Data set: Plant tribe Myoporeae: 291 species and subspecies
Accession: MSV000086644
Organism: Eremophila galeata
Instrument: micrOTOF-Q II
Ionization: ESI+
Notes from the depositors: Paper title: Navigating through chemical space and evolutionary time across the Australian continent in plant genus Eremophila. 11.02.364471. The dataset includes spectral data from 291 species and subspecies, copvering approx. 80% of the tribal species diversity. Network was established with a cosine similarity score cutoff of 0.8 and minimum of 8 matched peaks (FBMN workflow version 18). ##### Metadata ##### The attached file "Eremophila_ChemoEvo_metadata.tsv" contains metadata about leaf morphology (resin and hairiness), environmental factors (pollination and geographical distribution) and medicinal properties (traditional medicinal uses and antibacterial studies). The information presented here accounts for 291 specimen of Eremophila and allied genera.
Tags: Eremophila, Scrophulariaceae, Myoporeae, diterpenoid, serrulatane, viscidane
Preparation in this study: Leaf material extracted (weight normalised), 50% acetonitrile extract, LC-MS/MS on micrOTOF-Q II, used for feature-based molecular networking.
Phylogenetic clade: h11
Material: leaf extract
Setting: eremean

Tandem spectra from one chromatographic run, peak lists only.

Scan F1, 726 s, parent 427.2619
# Mass,Int.
81.0698,369
93.0691,312
95.0863,738
105.0703,458
107.0862,467
109.1033,439
113.0973,348
119.0867,455
121.1013,410
123.1162,326
133.1016,482
135.1171,440
137.0964,1000
137.1322,530
145.1013,461
147.1178,487
149.1316,483
151.1445,325
159.1166,486
161.1318,946
173.1316,375
175.1485,389
187.1481,366
189.1640,288
201.1633,716
229.1953,618
247.2077,265
269.2286,318

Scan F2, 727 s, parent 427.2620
# Mass,Int.
79.0532,303
83.0849,230
95.0854,961
105.0689,321
107.0831,329
109.1004,591
113.0957,284
119.0849,447
121.1017,575
123.1164,364
131.0865,233
133.1030,364
135.1166,431
137.0971,909
137.1313,446
145.1003,603
147.1171,510
149.1311,251
151.1456,302
159.1150,792
161.1330,1000
175.1511,343
187.1461,268
201.1620,752
219.1797,252
229.1963,625
247.2076,247
287.2371,253

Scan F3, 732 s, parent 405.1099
# Mass,Int.
147.1167,37
161.1361,50
165.1425,36
202.1210,42
329.0680,67
330.1002,39
341.0621,84
343.0560,40
344.0890,85
346.0906,54
347.0757,339
348.0767,69
349.1236,41
357.0581,52
358.0851,59
359.0792,225
360.0803,101
371.0811,41
372.0816,351
373.0930,117
375.0725,1000
376.0799,181
377.0940,40
389.0848,207
390.0941,728
391.0962,190
392.0962,38
403.0983,36

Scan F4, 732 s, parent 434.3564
# Mass,Int.
81.0707,41
84.0799,379
95.0835,83
107.0833,47
109.1011,46
123.1172,44
135.1165,33
144.1027,1000
145.1055,90
416.3539,570
417.3538,178
418.3557,35
434.3615,205

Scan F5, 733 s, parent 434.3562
# Mass,Int.
81.0689,54
84.0800,244
109.1011,32
121.1001,30
123.1158,36
144.1014,1000
145.1049,68
416.3523,620
417.3531,189
418.3566,33
434.3618,118

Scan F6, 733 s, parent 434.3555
# Mass,Int.
81.0697,39
84.0806,301
95.0849,32
144.1018,1000
145.1052,81
416.3515,652
417.3541,219
434.3618,124

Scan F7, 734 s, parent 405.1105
# Mass,Int.
329.0690,48
341.0660,66
343.0467,41
344.0900,109
345.0965,33
347.0759,311
348.0793,63
357.0626,79
359.0765,164
360.0758,52
361.0913,30
372.0844,424
373.0885,90
375.0708,1000
376.0751,171
389.0871,194
390.0936,898
391.0965,204

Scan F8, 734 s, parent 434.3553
# Mass,Int.
81.0698,43
84.0802,338
144.1014,1000
145.1062,82
416.3524,651
417.3559,197

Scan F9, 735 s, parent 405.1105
# Mass,Int.
329.0644,44
341.0669,65
343.0468,43
344.0898,116
345.0886,32
347.0757,312
348.0783,52
357.0594,72
359.0744,182
360.0764,48
361.0898,33
372.0845,491
373.0862,104
375.0706,1000
376.0731,200
389.0878,194
390.0943,904
391.0958,199

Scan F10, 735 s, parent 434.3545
# Mass,Int.
81.0698,38
84.0802,277
95.0851,32
109.1004,35
144.1017,1000
145.1048,76
416.3515,610
417.3549,185
434.3608,126

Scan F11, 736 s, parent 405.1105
# Mass,Int.
329.0648,45
341.0664,65
343.0459,44
344.0892,115
345.0914,32
347.0765,302
348.0803,59
357.0597,73
359.0763,166
360.0804,58
372.0833,441
373.0861,93
375.0712,1000
376.0750,187
377.0786,30
389.0867,206
390.0938,848
391.0976,171

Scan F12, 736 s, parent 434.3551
# Mass,Int.
81.0700,38
84.0800,299
144.1014,1000
145.1050,65
416.3506,586
417.3580,184

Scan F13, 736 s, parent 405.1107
# Mass,Int.
329.0648,51
341.0650,74
343.0466,43
344.0871,136
345.0919,39
347.0768,322
348.0814,50
357.0601,77
359.0754,187
360.0790,55
361.0874,30
372.0832,463
373.0894,85
375.0715,1000
376.0736,188
389.0856,198
390.0938,924
391.0973,181
392.0988,33

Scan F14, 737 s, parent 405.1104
# Mass,Int.
329.0648,46
341.0641,68
343.0470,43
344.0876,122
345.0925,32
347.0761,318
348.0771,52
357.0602,76
359.0758,165
360.0810,53
361.0906,32
372.0835,483
373.0881,82
375.0710,1000
376.0745,174
377.0734,32
389.0881,189
390.0934,910
391.0981,177

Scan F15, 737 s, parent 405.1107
# Mass,Int.
329.0653,45
341.0654,69
343.0479,31
344.0910,119
345.0919,33
347.0755,315
348.0799,58
357.0629,82
359.0752,151
360.0783,47
372.0842,473
373.0855,97
375.0710,1000
376.0750,194
389.0866,195
390.0944,893
391.0989,172

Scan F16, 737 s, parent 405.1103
# Mass,Int.
329.0672,39
341.0642,78
343.0436,39
344.0879,122
345.0911,39
347.0753,300
348.0774,60
357.0589,73
359.0766,166
360.0783,60
372.0832,471
373.0865,86
375.0706,1000
376.0743,177
389.0867,183
390.0945,880
391.0969,172

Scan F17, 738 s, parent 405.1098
# Mass,Int.
329.0661,40
341.0658,76
343.0447,35
344.0883,114
347.0749,287
348.0782,49
357.0591,69
359.0760,184
360.0808,50
361.0895,33
372.0838,468
373.0876,86
375.0703,1000
376.0733,181
389.0876,192
390.0944,881
391.0968,164

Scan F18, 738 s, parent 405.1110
# Mass,Int.
329.0669,43
341.0664,60
343.0447,40
344.0892,108
345.0906,33
347.0763,318
348.0796,55
357.0617,68
359.0750,164
360.0777,49
361.0915,35
372.0844,451
373.0881,91
375.0710,1000
376.0737,190
389.0872,187
390.0946,876
391.0977,184

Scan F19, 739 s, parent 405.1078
# Mass,Int.
329.0657,43
341.0647,69
343.0452,43
344.0864,114
345.0941,38
347.0762,318
348.0781,54
357.0611,76
359.0762,167
360.0760,52
372.0842,455
373.0865,91
375.0705,1000
376.0749,185
389.0866,190
390.0943,875
391.0976,196

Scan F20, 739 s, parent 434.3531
# Mass,Int.
81.0691,44
84.0801,293
144.1013,1000
145.1047,75
416.3517,572
417.3531,184

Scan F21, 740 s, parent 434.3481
# Mass,Int.
81.0694,38
84.0802,314
144.1021,1000
145.1043,89
416.3516,670
417.3568,203
418.3598,33

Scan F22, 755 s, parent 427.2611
# Mass,Int.
81.0683,544
93.0695,405
95.0862,1000
105.0701,544
107.0852,660
109.1004,575
113.0965,294
119.0853,460
121.1022,709
123.1149,333
133.1010,356
135.1147,460
137.0968,626
137.1330,570
145.1020,552
147.1174,602
149.1326,450
151.1105,317
151.1479,303
159.1200,607
161.1320,987
162.1329,288
173.1323,433
175.1449,505
201.1661,687
215.1778,281
229.1962,295
287.2386,325

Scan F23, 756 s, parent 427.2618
# Mass,Int.
81.0709,496
83.0858,189
93.0697,352
95.0851,794
105.0701,293
107.0847,333
109.1005,410
113.0965,331
119.0850,385
121.1010,506
123.1156,274
133.1019,299
135.1200,417
137.0971,510
137.1323,256
145.1002,274
147.1162,493
149.1322,465
159.1164,487
161.1335,1000
173.1320,229
175.1508,362
187.1504,241
189.1636,198
201.1611,726
229.1951,515
269.2249,260
271.2413,204

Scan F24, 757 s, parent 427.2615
# Mass,Int.
81.0707,334
93.0699,282
95.0854,652
105.0702,457
107.0852,278
109.1014,538
119.0866,337
121.1011,614
123.1164,316
133.1012,431
135.1187,350
137.0978,426
137.1296,405
145.1006,488
147.1202,409
149.1332,455
151.1479,289
159.1166,486
161.1320,1000
163.1491,205
173.1360,250
175.1473,272
187.1496,236
189.1651,209
201.1636,612
229.1932,260
247.2074,204
271.2437,265

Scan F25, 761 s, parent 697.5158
# Mass,Int.
109.0977,56
123.1182,76
135.1141,74
149.1318,64
165.1651,62
179.1386,70
269.2272,164
275.2378,68
285.2224,211
287.2382,519
288.2545,91
303.2325,903
304.2347,108
305.2479,622
306.2538,195
321.2434,1000
322.2485,125
339.2514,366
607.4716,317
608.4638,175
625.4776,841
626.4767,358
626.5588,212
627.4752,106
643.4954,445
643.6084,105
644.4949,370
645.5062,79

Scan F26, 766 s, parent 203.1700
# Mass,Int.
67.0540,395
69.0694,98
77.0372,100
79.0537,251
81.0696,491
82.0737,56
91.0547,327
93.0692,490
95.0858,939
96.0897,79
105.0699,1000
106.0736,99
107.0857,619
108.0879,83
109.1021,538
110.1019,82
117.0744,46
119.0856,633
120.0906,49
121.1034,113
123.1187,112
133.1014,348
134.1054,72
135.1165,42
145.0997,60
147.1166,551
148.1207,84
161.1313,174

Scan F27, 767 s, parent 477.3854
# Mass,Int.
81.0696,158
91.0551,32
93.0699,83
95.0856,268
96.0895,35
105.0706,76
107.0864,191
109.1013,299
110.1041,50
119.0853,115
121.1022,89
123.1170,78
133.1026,97
135.1175,84
139.1114,44
147.1178,303
148.1196,35
153.1283,210
161.1343,152
175.1461,64
203.1792,1000
204.1830,130
221.1871,40

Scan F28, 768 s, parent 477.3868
# Mass,Int.
69.0696,40
81.0699,141
93.0707,88
95.0854,250
96.0887,33
105.0696,90
107.0847,294
108.0907,37
109.1004,300
110.1038,43
119.0860,101
121.1014,97
123.1166,102
133.1004,124
135.1180,117
139.1117,84
147.1165,302
148.1209,45
153.1256,190
154.1299,33
161.1335,115
175.1497,53
203.1801,1000
204.1822,154
221.1888,55

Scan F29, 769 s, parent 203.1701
# Mass,Int.
65.0379,46
67.0537,371
69.0686,94
77.0379,86
79.0537,211
81.0694,626
91.0543,338
92.0574,47
93.0697,474
95.0852,1000
96.0893,64
105.0705,788
106.0731,81
107.0855,610
109.1012,663
110.1049,44
119.0861,547
120.0874,66
121.1020,183
123.1165,157
131.0838,46
133.1013,361
134.1043,61
135.1197,47
145.1012,76
147.1174,472
148.1207,71
161.1308,108

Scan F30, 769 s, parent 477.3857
# Mass,Int.
81.0689,109
93.0694,104
95.0849,256
105.0688,79
107.0862,217
109.1008,286
119.0857,97
121.1018,56
123.1168,90
133.1014,120
135.1160,95
139.1102,56
147.1173,256
153.1270,187
154.1301,33
161.1316,121
175.1489,32
203.1797,1000
204.1833,127
221.1870,53
